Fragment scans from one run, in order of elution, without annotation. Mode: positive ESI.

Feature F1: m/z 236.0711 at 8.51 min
55.935 (0.047)
56.965 (1.000)
144.952 (0.046)
231.995 (0.296)
236.072 (0.081)

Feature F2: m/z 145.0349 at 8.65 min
56.965 (0.349)
62.929 (1.000)
70.971 (0.051)
84.960 (0.146)
88.076 (0.122)
91.924 (0.485)
97.007 (0.708)
121.966 (0.450)
122.019 (0.560)

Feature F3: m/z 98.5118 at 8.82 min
55.935 (0.232)
56.965 (1.000)
57.935 (0.041)
72.937 (0.172)
91.922 (0.255)

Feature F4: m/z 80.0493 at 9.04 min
53.003 (1.000)
56.965 (0.816)
57.032 (0.068)
61.011 (0.059)
63.998 (0.112)
80.049 (0.392)

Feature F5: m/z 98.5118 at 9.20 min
50.952 (0.055)
55.935 (0.228)
56.965 (1.000)
57.935 (0.066)
72.937 (0.227)
91.923 (0.303)

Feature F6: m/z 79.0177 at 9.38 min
51.023 (0.054)
53.003 (0.390)
56.965 (1.000)
63.998 (0.140)
67.429 (0.072)
70.035 (0.057)
72.937 (0.056)
74.990 (0.066)
79.021 (0.122)

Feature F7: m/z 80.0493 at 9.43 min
53.003 (1.000)
53.075 (0.045)
56.965 (0.538)
63.998 (0.086)
74.082 (0.066)
80.050 (0.156)

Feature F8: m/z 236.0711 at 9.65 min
55.935 (0.059)
56.965 (1.000)
73.992 (0.065)
82.869 (0.053)
144.815 (0.056)
231.995 (0.323)

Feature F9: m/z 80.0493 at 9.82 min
53.003 (1.000)
55.018 (0.043)
56.965 (0.617)
63.893 (0.048)
63.998 (0.088)
80.049 (0.393)

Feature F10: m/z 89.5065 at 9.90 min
55.935 (1.000)
56.965 (0.713)
57.935 (0.708)
63.932 (0.034)
72.937 (0.547)

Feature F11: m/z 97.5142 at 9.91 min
55.935 (0.173)
56.050 (0.023)
56.965 (1.000)
72.937 (0.110)
90.948 (0.082)
91.922 (0.057)

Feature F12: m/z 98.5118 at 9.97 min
55.935 (0.153)
56.965 (1.000)
57.935 (0.253)
72.937 (0.102)
91.923 (0.064)

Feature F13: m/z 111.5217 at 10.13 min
52.881 (0.045)
56.865 (0.056)
56.965 (0.071)
57.935 (1.000)
59.145 (0.058)
59.930 (0.421)
89.595 (0.056)
95.364 (0.056)
107.206 (0.057)

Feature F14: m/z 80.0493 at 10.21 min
53.002 (1.000)
56.965 (0.571)
63.998 (0.082)
71.962 (0.061)
80.049 (0.398)

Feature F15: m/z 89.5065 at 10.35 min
54.938 (0.045)
55.935 (0.982)
56.965 (0.829)
57.935 (1.000)
71.940 (0.082)
72.937 (0.476)

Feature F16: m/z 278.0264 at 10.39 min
56.965 (1.000)
73.992 (0.045)
85.001 (0.037)
129.123 (0.041)
206.254 (0.047)
231.996 (0.408)
250.006 (0.390)
266.902 (0.055)

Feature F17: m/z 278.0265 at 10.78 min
50.966 (0.033)
56.965 (1.000)
63.033 (0.037)
73.004 (0.036)
89.866 (0.034)
231.995 (0.308)
250.006 (0.509)
255.011 (0.062)

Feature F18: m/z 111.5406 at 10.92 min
57.935 (1.000)
59.223 (0.054)
59.931 (0.685)
60.635 (0.048)
77.035 (0.058)

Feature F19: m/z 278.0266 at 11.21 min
56.965 (1.000)
66.082 (0.032)
108.926 (0.035)
129.852 (0.037)
217.258 (0.039)
231.995 (0.364)
236.071 (0.062)
250.006 (0.386)

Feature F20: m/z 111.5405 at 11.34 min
51.310 (0.030)
57.935 (1.000)
59.930 (0.549)
62.340 (0.033)
64.243 (0.035)
64.337 (0.039)
67.452 (0.037)
73.868 (0.039)
76.933 (0.053)
90.343 (0.040)

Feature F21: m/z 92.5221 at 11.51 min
52.019 (0.323)
59.930 (1.000)
60.931 (0.036)
60.958 (0.039)
61.928 (0.246)
62.929 (0.067)
63.928 (0.048)
64.947 (0.025)

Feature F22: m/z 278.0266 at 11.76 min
55.910 (0.025)
56.965 (1.000)
73.991 (0.052)
186.126 (0.035)
231.995 (0.396)
236.071 (0.067)
250.006 (0.529)
255.011 (0.042)

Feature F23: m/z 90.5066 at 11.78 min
55.935 (0.107)
56.965 (0.406)
57.935 (1.000)
59.931 (0.246)
72.937 (0.083)

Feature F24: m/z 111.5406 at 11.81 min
55.814 (0.021)
57.935 (1.000)
59.930 (0.454)
67.300 (0.024)
75.448 (0.029)
88.594 (0.026)
102.391 (0.028)

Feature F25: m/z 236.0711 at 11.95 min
56.965 (1.000)
73.991 (0.057)
91.920 (0.074)
91.926 (0.188)
127.914 (0.056)
149.091 (0.053)
182.922 (0.059)
198.162 (0.051)
231.995 (0.290)
236.071 (0.112)

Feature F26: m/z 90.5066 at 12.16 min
55.935 (0.086)
56.965 (0.238)
57.935 (1.000)
59.931 (0.305)
72.937 (0.053)

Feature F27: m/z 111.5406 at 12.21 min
57.935 (1.000)
59.931 (0.492)
60.931 (0.036)
79.398 (0.036)
86.173 (0.036)
98.412 (0.043)

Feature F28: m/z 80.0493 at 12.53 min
53.003 (1.000)
55.018 (0.128)
56.965 (0.090)
57.935 (0.108)
59.931 (0.071)
63.998 (0.166)
69.925 (0.055)
80.049 (0.711)

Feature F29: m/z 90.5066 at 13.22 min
55.935 (0.054)
56.965 (0.172)
57.935 (1.000)
59.930 (0.314)
72.937 (0.058)
74.938 (0.023)

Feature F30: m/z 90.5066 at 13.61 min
55.935 (0.051)
56.965 (0.116)
57.935 (1.000)
59.930 (0.300)
72.937 (0.044)

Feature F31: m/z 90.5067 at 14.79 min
50.016 (0.021)
55.935 (0.139)
56.965 (0.065)
57.935 (1.000)
59.931 (0.347)
65.039 (0.022)
72.937 (0.038)

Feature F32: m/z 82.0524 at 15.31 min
54.034 (0.535)
55.038 (0.029)
56.050 (1.000)
56.965 (0.110)

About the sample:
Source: Homo sapiens
Mass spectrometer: Q Exactive
Material: plasma
Clinical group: first episode psychosis
Study: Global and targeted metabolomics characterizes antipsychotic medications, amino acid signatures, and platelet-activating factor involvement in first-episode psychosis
